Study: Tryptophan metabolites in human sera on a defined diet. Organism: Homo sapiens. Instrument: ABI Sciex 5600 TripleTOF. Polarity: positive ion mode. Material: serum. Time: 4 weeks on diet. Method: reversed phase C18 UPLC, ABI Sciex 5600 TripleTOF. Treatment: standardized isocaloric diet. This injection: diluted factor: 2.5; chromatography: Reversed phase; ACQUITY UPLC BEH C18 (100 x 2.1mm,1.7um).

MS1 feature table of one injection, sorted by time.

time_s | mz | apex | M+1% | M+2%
419 | 193.102 | 1.3e2 | - | -
421 | 211.115 | 1.1e2 | - | -
423 | 149.058 | 2.1e2 | - | -
423 | 301.177 | 1.4e2 | - | -
423 | 221.139 | 1.0e2 | - | -
423 | 172.115 | 7.0e1 | - | -
423 | 218.950 | 6.1e1 | - | -
423 | 118.948 | 6.1e1 | - | -
423 | 133.941 | 5.1e1 | - | -
428 | 153.142 | 1.4e2 | - | -
428 | 135.055 | 6.5e1 | - | -
428 | 56.015 | 5.6e1 | - | -
428 | 105.042 | 3.7e1 | - | -
428 | 143.947 | 3.3e1 | - | -
430 | 207.157 | 4.6e1 | - | -
432 | 87.949 | 7.7e1 | - | -
432 | 99.956 | 7.1e1 | - | -
435 | 301.150 | 5.8e2 | - | -
435 | 128.962 | 4.7e2 | - | -
435 | 369.290 | 3.3e2 | - | -
435 | 372.145 | 3.0e2 | - | -
435 | 279.192 | 2.3e2 | - | -
435 | 234.116 | 2.1e2 | - | -
435 | 138.990 | 1.5e2 | - | -
435 | 341.136 | 1.1e2 | - | -
435 | 144.010 | 6.0e1 | - | -
435 | 100.120 | 5.6e1 | - | -
437 | 167.122 | 1.4e2 | - | -
437 | 234.005 | 1.2e2 | - | -
439 | 317.229 | 3.8e2 | - | -
439 | 219.161 | 3.0e2 | - | -
439 | 353.357 | 2.3e2 | - | -
439 | 405.257 | 2.2e2 | - | -
439 | 285.162 | 2.2e2 | - | -
439 | 373.149 | 1.9e2 | - | -
439 | 189.106 | 1.9e2 | - | -
439 | 229.168 | 1.6e2 | - | -
439 | 235.016 | 1.6e2 | - | -
439 | 191.124 | 1.5e2 | - | -
439 | 219.126 | 1.3e2 | - | -
439 | 97.961 | 1.3e2 | - | -
439 | 268.133 | 1.1e2 | - | -
439 | 143.046 | 1.1e2 | - | -
439 | 193.935 | 1.0e2 | - | -
439 | 132.078 | 1.0e2 | - | -
439 | 112.085 | 8.8e1 | - | -
439 | 337.201 | 8.7e1 | - | -
439 | 130.018 | 8.1e1 | - | -
439 | 125.975 | 8.0e1 | - | -
439 | 172.009 | 7.8e1 | - | -
439 | 153.071 | 7.7e1 | - | -
439 | 142.099 | 6.7e1 | - | -
439 | 111.125 | 5.2e1 | - | -
442 | 253.171 | 4.0e2 | - | -
442 | 269.164 | 2.2e2 | - | -
442 | 128.081 | 8.2e1 | - | -
444 | 194.098 | 1.3e2 | - | -
444 | 336.165 | 7.7e1 | - | -
446 | 109.110 | 5.0e2 | - | -
446 | 111.089 | 4.2e2 | - | -
446 | 95.093 | 3.0e2 | - | -
446 | 81.075 | 2.4e2 | - | -
446 | 91.061 | 2.4e2 | - | -
446 | 79.059 | 2.3e2 | - | -
446 | 55.057 | 2.2e2 | - | -
446 | 139.088 | 1.9e2 | - | -
446 | 357.110 | 6.9e1 | - | -
446 | 97.072 | 6.7e1 | - | -
446 | 127.087 | 5.5e1 | - | -
449 | 84.966 | 3.8e2 | - | -
449 | 139.124 | 3.3e2 | - | -
449 | 122.974 | 2.1e2 | - | -
449 | 167.087 | 1.9e2 | - | -
449 | 155.095 | 1.9e2 | - | -
449 | 138.065 | 1.8e2 | - | -
449 | 145.967 | 1.6e2 | - | -
449 | 383.336 | 1.3e2 | - | -
449 | 119.966 | 1.3e2 | - | -
449 | 124.049 | 1.1e2 | - | -
449 | 115.949 | 9.9e1 | - | -
449 | 160.112 | 8.4e1 | - | -
449 | 70.996 | 8.4e1 | - | -
449 | 120.092 | 8.2e1 | - | -
449 | 218.045 | 7.4e1 | - | -
451 | 277.132 | 4.4e2 | - | -
451 | 83.055 | 3.8e2 | - | -
451 | 237.135 | 3.3e2 | - | -
451 | 179.124 | 2.1e2 | - | -
451 | 237.173 | 1.4e2 | - | -
451 | 180.124 | 6.5e1 | - | -
451 | 109.073 | 6.3e1 | - | -
451 | 116.080 | 5.4e1 | - | -
453 | 217.128 | 5.0e2 | - | -
453 | 369.393 | 3.5e2 | - | -
453 | 126.981 | 2.7e2 | - | -
453 | 203.074 | 2.6e2 | - | -
453 | 140.081 | 2.5e2 | - | -
453 | 395.378 | 2.0e2 | - | -
453 | 157.981 | 1.8e2 | - | -
453 | 207.124 | 1.4e2 | - | -
